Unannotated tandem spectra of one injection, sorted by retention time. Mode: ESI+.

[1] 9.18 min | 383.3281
* 109.0687|39
* 133.0648|55
* 161.0879|44
* 161.1217|68
* 161.1371|55
* 163.1135|71
* 171.1126|45
* 175.1488|49
* 217.1785|45
* 245.2163|44
* 247.2398|146
* 266.2539|43
* 272.2084|42
* 325.1947|44
* 326.1983|43
* 358.0852|45
* 381.1340|59
* 383.3227|1000

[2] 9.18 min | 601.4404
* 98.9828|56
* 168.1030|59
* 297.1896|64
* 316.1299|54
* 317.1729|943
* 318.1079|55
* 318.1740|279
* 319.1725|228
* 365.1344|82
* 411.3596|434
* 412.3589|168
* 471.1862|75
* 537.3786|53
* 597.4842|69
* 598.4668|146
* 598.5189|54
* 599.4538|89
* 601.4391|1000

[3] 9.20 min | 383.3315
* 97.1076|118
* 107.0895|147
* 109.0627|92
* 146.8125|71
* 151.1388|120
* 157.0961|126
* 174.0940|73
* 175.1188|130
* 199.1423|84
* 220.2197|74
* 237.1208|95
* 239.1559|74
* 247.2457|162
* 248.2386|92
* 259.2084|141
* 338.3302|59
* 381.3223|99
* 383.3283|1000

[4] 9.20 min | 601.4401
* 115.0722|154
* 173.1183|158
* 177.0918|147
* 202.1507|145
* 261.1096|143
* 279.1890|175
* 280.2044|193
* 281.2297|285
* 317.1699|1000
* 318.1783|283
* 319.1958|375
* 337.1151|129
* 411.3608|826
* 413.3877|132
* 598.4310|147
* 598.4666|195
* 599.3692|149
* 599.4244|401

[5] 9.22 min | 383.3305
* 97.0661|257
* 109.0621|217
* 133.1036|201
* 161.0876|221
* 175.0954|221
* 177.1637|181
* 201.1600|169
* 203.1469|177
* 219.1968|225
* 234.2060|161
* 287.2648|229
* 327.0856|189
* 338.3260|181
* 339.3524|253
* 381.1069|161
* 381.2148|153
* 381.3430|141
* 383.3337|1000

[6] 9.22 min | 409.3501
* 95.0843|912
* 109.1039|1000
* 119.0857|661
* 157.1021|868
* 175.1263|676
* 175.1476|588
* 178.1633|794
* 191.1852|559
* 201.1652|853
* 228.2330|926
* 270.1389|970
* 283.2462|661
* 287.2755|588
* 311.2538|735
* 336.1410|573
* 393.3169|720
* 393.3857|603
* 407.3573|720

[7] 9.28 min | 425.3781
* 123.1237|311
* 149.1315|319
* 163.0827|252
* 173.1213|227
* 180.9900|1000
* 198.9982|231
* 203.1748|210
* 205.1877|424
* 206.1975|344
* 207.1752|277
* 229.2039|361
* 231.1994|315
* 311.1259|206
* 327.2666|240
* 349.1816|223
* 409.3546|302
* 423.3628|399
* 425.3801|782

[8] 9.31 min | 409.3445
* 135.1194|157
* 147.0630|130
* 163.1520|66
* 177.1440|106
* 185.0987|130
* 187.1089|193
* 195.2094|50
* 201.1285|90
* 214.1772|88
* 231.1762|58
* 241.2018|78
* 270.2941|84
* 301.2316|68
* 391.3518|88
* 392.2885|90
* 407.2403|139
* 407.3466|100
* 409.3434|1000

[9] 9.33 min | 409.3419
* 95.0782|167
* 99.0805|112
* 111.1148|175
* 119.0853|180
* 166.1255|66
* 173.0791|117
* 189.1621|151
* 191.1566|95
* 227.1142|109
* 269.1975|153
* 275.2739|66
* 303.1656|56
* 323.2916|53
* 354.2920|66
* 358.4311|63
* 407.3065|51
* 407.3787|369
* 409.3424|1000

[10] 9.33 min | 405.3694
* 91.0624|101
* 112.0788|156
* 124.0932|135
* 153.0946|126
* 163.0316|130
* 167.1065|197
* 185.9598|98
* 191.1770|124
* 195.1195|92
* 201.1568|151
* 253.2709|41
* 263.1716|108
* 279.2314|108
* 322.2355|98
* 335.2823|73
* 360.2760|117
* 389.2501|92
* 405.3667|1000

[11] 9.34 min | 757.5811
* 101.0548|57
* 175.1308|74
* 227.1298|60
* 227.2039|114
* 228.2038|92
* 261.2160|69
* 283.2544|60
* 307.2625|69
* 345.2316|56
* 372.2933|55
* 395.3601|60
* 411.3476|56
* 445.2278|56
* 503.3407|59
* 753.5994|59
* 754.6359|58
* 755.5698|156
* 757.5728|1000

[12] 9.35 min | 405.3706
* 139.0653|68
* 163.0701|72
* 181.1196|108
* 195.1359|119
* 209.1709|71
* 217.1904|79
* 255.2170|82
* 265.1993|166
* 269.2387|82
* 279.2335|93
* 308.2939|43
* 337.1086|56
* 337.2602|53
* 403.3947|42
* 405.3716|1000

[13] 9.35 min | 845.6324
* 227.2032|88
* 228.2126|56
* 279.2221|65
* 283.2420|52
* 324.2425|75
* 365.1270|56
* 662.5975|84
* 663.5994|52
* 680.6209|167
* 775.5403|53
* 807.9507|58
* 807.9969|61
* 841.6557|101
* 842.6570|142
* 843.5801|61
* 843.6306|73
* 843.6791|82
* 845.6319|1000

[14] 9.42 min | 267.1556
* 95.0807|148
* 107.0614|151
* 197.0864|140
* 207.1610|70
* 267.1553|1000

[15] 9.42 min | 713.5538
* 117.0656|46
* 117.0928|135
* 131.0896|51
* 157.1269|66
* 175.1278|161
* 228.2045|69
* 233.1694|101
* 251.1877|56
* 349.2328|51
* 447.2974|60
* 563.3873|75
* 564.3704|61
* 679.4590|53
* 680.4781|63
* 709.5970|70
* 710.6122|60
* 711.5469|78
* 713.5562|1000

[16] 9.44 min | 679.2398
* 117.0870|40
* 133.0518|49
* 155.1026|49
* 191.1021|41
* 337.1049|379
* 338.1101|98
* 343.2282|39
* 361.2198|42
* 365.1367|1000
* 366.1383|221
* 375.3112|43
* 379.2648|58
* 380.2342|40
* 663.4504|44
* 676.5019|74
* 677.4304|43
* 677.4844|99
* 677.5251|240

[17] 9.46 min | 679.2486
* 101.0708|47
* 153.0998|48
* 252.1186|51
* 267.1642|52
* 283.2611|114
* 331.0670|44
* 337.1041|398
* 338.1068|110
* 363.2578|56
* 365.1315|1000
* 366.0732|71
* 366.1429|258
* 367.1504|75
* 379.1918|48
* 379.2579|64
* 424.3531|69
* 521.3137|46
* 677.5161|327

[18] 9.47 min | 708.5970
* 83.0503|42
* 85.1005|41
* 108.0852|36
* 117.0947|93
* 133.0681|36
* 161.1114|33
* 175.1356|113
* 227.2013|1000
* 228.2027|150
* 233.1718|59
* 271.2515|33
* 279.2090|36
* 365.1380|296
* 366.1286|71
* 445.2967|35
* 447.3044|47
* 505.3227|75
* 708.5959|427

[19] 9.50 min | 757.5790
* 117.0944|62
* 153.1328|57
* 175.1264|90
* 187.1515|49
* 219.0994|57
* 227.2065|68
* 228.1942|100
* 229.2070|56
* 251.1411|58
* 289.1905|50
* 369.3373|53
* 411.3695|57
* 457.2643|50
* 754.6011|83
* 754.6401|112
* 755.4887|51
* 755.5546|117
* 757.5825|1000

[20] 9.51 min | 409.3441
* 121.0667|95
* 149.1227|70
* 173.0759|70
* 198.1071|73
* 227.1320|101
* 228.1171|109
* 229.1573|76
* 229.1897|84
* 241.1133|70
* 255.1616|71
* 256.1587|79
* 267.3070|87
* 289.2768|81
* 326.2594|90
* 339.1174|70
* 341.2087|104
* 407.2048|73
* 409.3414|1000

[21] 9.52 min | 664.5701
* 127.1459|59
* 169.0852|55
* 169.1193|56
* 183.1791|54
* 192.0876|49
* 227.1494|110
* 227.2016|1000
* 228.2036|176
* 326.1651|45
* 365.1341|182
* 372.2051|71
* 427.2905|49
* 443.3112|53
* 475.3601|50
* 495.2657|58
* 523.3527|44
* 661.5044|61
* 664.5735|522

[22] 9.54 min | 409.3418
* 129.9448|43
* 133.0885|78
* 228.1572|144
* 229.0560|132
* 242.1761|107
* 325.2388|80
* 340.2276|98
* 407.2444|110
* 407.3002|75
* 407.3629|292
* 407.3980|110
* 409.3397|1000

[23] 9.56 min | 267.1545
* 125.0469|107
* 191.1036|102
* 233.1678|94
* 249.1476|44
* 267.1557|1000

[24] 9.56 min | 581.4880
* 111.1237|152
* 183.0932|174
* 193.1614|229
* 239.2095|207
* 253.2493|152
* 263.2147|183
* 281.2122|262
* 281.2470|1000
* 282.2281|158
* 283.1045|149
* 299.1806|146
* 299.2151|152
* 299.2519|652
* 338.0896|158
* 411.3572|158
* 563.4774|213
* 578.4775|146
* 579.4653|491

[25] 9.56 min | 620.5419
* 101.0887|48
* 117.0915|40
* 125.1346|33
* 133.0772|31
* 175.1309|52
* 176.9310|38
* 177.1090|50
* 204.1603|42
* 207.1603|34
* 227.1454|77
* 227.2005|1000
* 228.1971|51
* 273.2424|39
* 292.2204|32
* 313.2607|31
* 387.2399|42
* 411.3673|45
* 620.5469|204

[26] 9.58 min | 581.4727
* 144.1204|34
* 161.1329|38
* 240.2281|49
* 263.2471|52
* 277.1233|31
* 281.2191|31
* 281.2451|57
* 299.2450|50
* 354.9080|32
* 355.2632|31
* 381.3020|45
* 411.3525|109
* 510.2934|39
* 578.4872|39
* 579.3796|39
* 579.4608|76
* 579.5137|32
* 581.4718|1000

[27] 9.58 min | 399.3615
* 95.0840|464
* 97.0621|653
* 97.1017|598
* 123.1119|456
* 124.1140|393
* 163.1404|425
* 173.1290|378
* 175.1573|370
* 177.1249|543
* 188.1360|582
* 191.1838|456
* 207.2012|614
* 262.2636|409
* 273.2256|401
* 337.1036|567
* 381.1282|425
* 397.2147|559
* 397.3893|1000

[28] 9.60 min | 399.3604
* 139.1100|154
* 145.1055|94
* 159.1052|100
* 163.1405|112
* 163.1569|145
* 171.1087|89
* 177.1178|172
* 177.1335|129
* 201.1529|92
* 217.1575|125
* 217.1969|96
* 244.0998|100
* 273.0923|112
* 273.2548|108
* 303.2497|110
* 330.2810|102
* 337.1074|100
* 399.3620|1000

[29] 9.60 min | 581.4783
* 94.0374|36
* 149.0976|27
* 165.1654|29
* 219.1871|32
* 228.2110|44
* 248.2413|36
* 252.1325|34
* 255.1990|29
* 255.2355|30
* 267.2696|36
* 281.2549|44
* 283.2436|40
* 411.3154|36
* 411.3669|99
* 488.2675|31
* 562.5077|80
* 579.4652|45
* 581.4788|1000

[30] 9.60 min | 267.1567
* 223.1006|176
* 249.1406|574
* 249.1914|1000

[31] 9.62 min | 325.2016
* 83.0523|119
* 261.8950|96
* 279.9023|126
* 284.8826|99
* 287.1495|92
* 309.2422|122
* 325.2006|1000

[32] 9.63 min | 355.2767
* 240.0735|120
* 353.2329|114
* 353.2551|142
* 355.2808|1000

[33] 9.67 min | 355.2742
* 161.1132|472
* 243.0345|595
* 279.2210|573
* 324.1969|1000

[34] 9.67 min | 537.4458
* 95.0850|159
* 195.0749|102
* 239.1309|112
* 273.7367|97
* 275.7646|38
* 326.7855|133
* 332.2426|40
* 424.2042|125
* 449.0596|70
* 489.7817|80
* 499.3567|66
* 515.3757|135
* 535.2356|89
* 535.4188|108
* 537.4470|1000

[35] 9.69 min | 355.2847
* 179.1030|977
* 287.0788|744
* 336.2964|1000

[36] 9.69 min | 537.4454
* 172.1063|64
* 194.0873|72
* 224.1589|62
* 225.0998|61
* 228.1925|80
* 252.1626|32
* 282.3112|89
* 298.0077|24
* 336.8021|59
* 353.8326|76
* 422.2882|37
* 489.7972|27
* 523.3799|50
* 534.0856|27
* 534.2745|30
* 534.4523|43
* 537.4524|1000

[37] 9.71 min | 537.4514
* 103.1336|241
* 109.0932|557
* 186.0391|595
* 209.1207|557
* 229.2105|1000
* 246.7266|266
* 281.2627|722
* 325.2069|937
* 325.8848|228
* 336.0209|608
* 413.3779|418
* 452.2897|443
* 493.3936|481
* 521.4425|595
* 529.6345|393
* 535.3823|785
* 535.4662|418
* 535.5178|418

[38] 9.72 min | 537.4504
* 211.0986|71
* 227.1828|162
* 228.1703|58
* 229.1983|69
* 261.1953|92
* 264.2052|71
* 281.9286|52
* 282.2760|78
* 297.2726|52
* 318.7818|51
* 323.2412|87
* 333.2686|87
* 420.4149|69
* 471.7939|62
* 475.3158|66
* 491.8234|61
* 535.3976|49
* 537.4504|1000

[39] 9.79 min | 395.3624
* 106.9407|144
* 217.0755|194
* 225.1225|105
* 283.1313|113
* 289.2885|92
* 333.3138|139
* 337.0975|360
* 337.1826|100
* 344.2225|97
* 351.1942|97
* 373.2061|144
* 374.1877|131
* 377.3060|102
* 377.3367|281
* 378.3251|171
* 393.1896|136
* 393.3038|94
* 395.3650|1000

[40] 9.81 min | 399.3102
* 97.0995|736
* 109.0985|903
* 163.0816|403
* 176.9814|778
* 187.1392|1000
* 195.2041|611
* 218.2052|639
* 337.0383|361
* 337.0883|320
* 394.8706|486
* 397.0251|445
* 397.1599|528
* 397.1913|486
* 397.2336|625
* 397.2999|819
* 397.3344|1000
* 397.3767|611

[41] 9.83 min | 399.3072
* 223.1340|117
* 233.0739|101
* 261.0989|158
* 314.2822|142
* 337.0995|54
* 397.3734|190
* 397.4057|127
* 399.3032|1000

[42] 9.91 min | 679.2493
* 213.8643|10
* 243.0977|11
* 244.1623|13
* 246.0773|11
* 324.1604|13
* 335.1670|12
* 337.1022|547
* 337.9728|15
* 338.1068|106
* 364.9004|14
* 364.9645|12
* 365.0125|16
* 365.1343|1000
* 366.0709|16
* 366.1395|216
* 367.1366|44
* 384.3091|14
* 677.5349|12

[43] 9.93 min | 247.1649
* 107.0622|32
* 107.0835|28
* 124.0215|21
* 124.0862|1000
* 125.0886|115
* 148.0789|26
* 165.0867|13
* 165.1168|117
* 189.1088|28
* 191.0721|14
* 206.1359|19
* 230.1496|19
* 234.0087|16
* 247.1625|600

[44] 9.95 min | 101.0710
* 101.0722|1000
* 101.2642|30
* 101.4143|15

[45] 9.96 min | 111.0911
* 82.0608|153
* 86.9917|251
* 88.0073|403
* 89.9982|258
* 96.0053|325
* 97.0111|590
* 98.0108|234
* 98.9974|176
* 99.0141|861
* 100.0117|756
* 101.0151|349
* 106.0172|278
* 107.0025|224
* 107.0154|241
* 109.0217|1000

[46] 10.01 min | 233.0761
* 86.9565|19
* 105.0344|175
* 106.0166|11
* 128.0838|13
* 154.9788|17
* 162.0139|17
* 197.0056|28
* 205.0123|13
* 209.0650|27
* 209.7718|6
* 211.0184|14
* 214.9164|20
* 214.9762|22
* 215.0201|59
* 216.0252|8
* 222.0688|22
* 233.0746|1000

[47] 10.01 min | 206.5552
* 84.9617|194
* 97.0687|119
* 105.0311|1000
* 106.0275|199
* 125.9777|143
* 125.9919|122
* 143.9736|215
* 143.9969|260
* 147.1616|106
* 153.9900|96
* 162.0053|539
* 162.0807|106
* 164.9915|151
* 185.0296|186
* 190.0893|149
* 197.0159|159
* 200.0767|130
* 202.9615|117

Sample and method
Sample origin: Homo sapiens
Mass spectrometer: maXis
This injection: clinical group: deceased; extract: 80% methanol; treatment: decomposition of donor body outdoors; material: skin swab; method: reverse phase C18, positive ESI, maXis II
Title: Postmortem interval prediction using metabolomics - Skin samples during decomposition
